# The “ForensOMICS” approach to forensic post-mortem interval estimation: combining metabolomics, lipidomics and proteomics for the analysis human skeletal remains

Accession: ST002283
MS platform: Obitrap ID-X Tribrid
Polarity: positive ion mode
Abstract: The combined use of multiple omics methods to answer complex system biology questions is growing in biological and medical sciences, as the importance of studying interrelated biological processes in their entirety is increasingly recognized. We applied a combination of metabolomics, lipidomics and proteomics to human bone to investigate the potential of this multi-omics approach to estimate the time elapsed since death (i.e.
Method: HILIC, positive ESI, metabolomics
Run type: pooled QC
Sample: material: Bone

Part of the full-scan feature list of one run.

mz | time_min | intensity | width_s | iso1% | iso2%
477.3581 | 1.92 | 2.1e5 | 5 | 50 | -
339.2523 | 1.92 | 1.9e5 | 6 | - | -
332.2792 | 1.92 | 1.5e5 | 4 | - | -
310.2090 | 1.92 | 1.4e5 | 5 | - | -
267.1949 | 1.92 | 1.3e5 | 5 | - | -
584.9283 | 1.93 | 3.9e5 | 8 | 76 | -
570.9131 | 1.93 | 3.1e5 | 6 | - | -
504.3202 | 1.93 | 2.2e5 | 3 | - | -
207.1588 | 1.94 | 4.0e5 | 3 | - | -
548.9004 | 1.94 | 3.8e5 | 7 | - | -
329.2318 | 1.94 | 3.1e5 | 6 | - | -
344.2427 | 1.94 | 2.7e5 | 9 | - | -
292.1902 | 1.94 | 2.3e5 | 5 | - | -
537.4055 | 1.94 | 2.2e5 | 5 | - | -
362.2538 | 1.94 | 1.6e5 | 7 | - | -
378.3009 | 1.94 | 1.5e5 | 7 | - | -
680.9780 | 1.94 | 1.5e5 | 3 | - | -
565.3527 | 1.95 | 4.0e5 | 3 | - | -
587.3661 | 1.95 | 3.2e5 | 7 | - | -
354.2638 | 1.95 | 2.0e5 | 5 | - | -
585.1087 | 1.96 | 1.6e5 | 3 | - | -
603.4447 | 1.96 | 4.2e5 | 7 | - | -
629.4566 | 1.96 | 2.6e5 | 7 | - | -
521.8860 | 1.96 | 1.3e5 | 6 | - | -
471.7956 | 1.97 | 3.5e5 | 7 | - | -
251.2001 | 1.97 | 2.6e5 | 8 | - | -
565.4103 | 1.98 | 4.1e5 | 7 | 91 | -
694.9933 | 1.98 | 3.9e5 | 5 | 79 | -
859.1019 | 1.98 | 3.2e5 | 2 | - | -
631.3917 | 1.98 | 2.1e5 | 9 | 104 | -
340.2479 | 1.99 | 3.4e5 | 3 | - | -
904.8274 | 1.99 | 3.1e5 | 5 | - | -
426.3003 | 1.99 | 3.0e5 | 3 | - | -
146.9801 | 1.99 | 2.6e5 | 11 | - | -
587.8671 | 1.99 | 2.5e5 | 6 | - | -
964.5821 | 1.99 | 2.5e5 | 5 | - | -
372.2383 | 1.99 | 2.4e5 | 5 | - | -
739.0193 | 1.99 | 2.3e5 | 5 | - | -
288.2166 | 1.99 | 2.0e5 | 5 | - | -
428.3156 | 1.99 | 2.0e5 | 3 | - | -
261.2209 | 1.99 | 1.8e5 | 8 | - | -
483.3322 | 1.99 | 1.6e5 | 7 | - | -
149.0230 | 1.99 | 1.5e5 | 4 | - | -
175.8794 | 1.99 | 1.5e5 | 4 | - | -
279.0927 | 2.00 | 4.2e5 | 3 | - | -
491.8104 | 2.00 | 3.6e5 | 5 | - | -
658.9662 | 2.00 | 3.3e5 | 5 | - | -
227.1638 | 2.01 | 2.1e5 | 4 | - | -
316.2473 | 2.01 | 2.0e5 | 7 | - | -
361.2387 | 2.01 | 1.5e5 | 4 | - | -
513.7002 | 2.03 | 3.5e5 | 3 | - | -
653.4049 | 2.03 | 3.3e5 | 4 | - | -
783.5590 | 2.03 | 1.9e5 | 3 | - | -
725.0131 | 2.04 | 2.5e5 | 4 | - | -
230.1746 | 2.05 | 3.9e5 | 5 | - | -
685.4849 | 2.05 | 3.6e5 | 9 | - | -
296.2214 | 2.05 | 3.0e5 | 7 | - | -
583.7435 | 2.05 | 3.0e5 | 3 | - | -
241.1793 | 2.05 | 2.5e5 | 2 | - | -
352.2843 | 2.05 | 2.3e5 | 5 | - | -
400.2844 | 2.05 | 1.9e5 | 2 | - | -
453.3680 | 2.07 | 2.2e5 | 4 | - | -
342.2636 | 2.07 | 1.8e5 | 5 | - | -
518.6985 | 2.08 | 4.0e5 | 3 | - | -
557.3900 | 2.08 | 3.2e5 | 3 | 130 | -
257.1742 | 2.08 | 1.9e5 | 2 | - | -
332.3310 | 2.08 | 1.7e5 | 4 | - | -
221.1532 | 2.08 | 1.5e5 | 6 | - | -
663.4514 | 2.08 | 1.4e5 | 3 | - | -
239.1637 | 2.09 | 3.0e5 | 3 | - | -
300.2165 | 2.09 | 2.8e5 | 8 | - | -
728.4415 | 2.09 | 2.4e5 | 6 | - | -
684.4151 | 2.09 | 2.3e5 | 6 | - | -
355.2338 | 2.09 | 2.1e5 | 3 | - | -
282.2060 | 2.09 | 1.6e5 | 3 | - | -
370.2949 | 2.09 | 1.6e5 | 6 | - | -
452.3213 | 2.09 | 1.5e5 | 4 | - | -
741.5149 | 2.10 | 4.1e5 | 4 | - | -
533.3736 | 2.10 | 2.5e5 | 4 | - | -
256.1902 | 2.10 | 2.4e5 | 6 | - | -
500.3782 | 2.10 | 2.0e5 | 4 | - | -
763.5283 | 2.10 | 3.1e5 | 4 | - | -
686.4897 | 2.10 | 1.6e5 | 7 | - | -
185.1169 | 2.10 | 1.1e5 | 3 | - | -
548.0500 | 2.11 | 4.2e5 | 4 | - | -
562.7240 | 2.11 | 2.6e5 | 3 | - | -
278.2109 | 2.12 | 3.7e5 | 3 | - | -
601.7547 | 2.12 | 3.2e5 | 3 | 106 | -
587.0797 | 2.12 | 2.8e5 | 4 | - | -
216.1590 | 2.12 | 2.1e5 | 4 | - | -
578.9192 | 2.12 | 2.0e5 | 3 | - | -
544.3814 | 2.12 | 1.9e5 | 5 | 130 | -
358.2951 | 2.13 | 4.2e5 | 3 | - | -
785.5409 | 2.13 | 3.5e5 | 3 | 66 | -
772.4681 | 2.13 | 3.5e5 | 3 | - | -
764.0288 | 2.13 | 3.4e5 | 3 | - | -
462.3211 | 2.13 | 3.4e5 | 3 | - | -
529.7055 | 2.13 | 3.1e5 | 3 | - | -
600.4304 | 2.13 | 2.8e5 | 3 | - | -
667.4128 | 2.13 | 2.8e5 | 5 | - | -
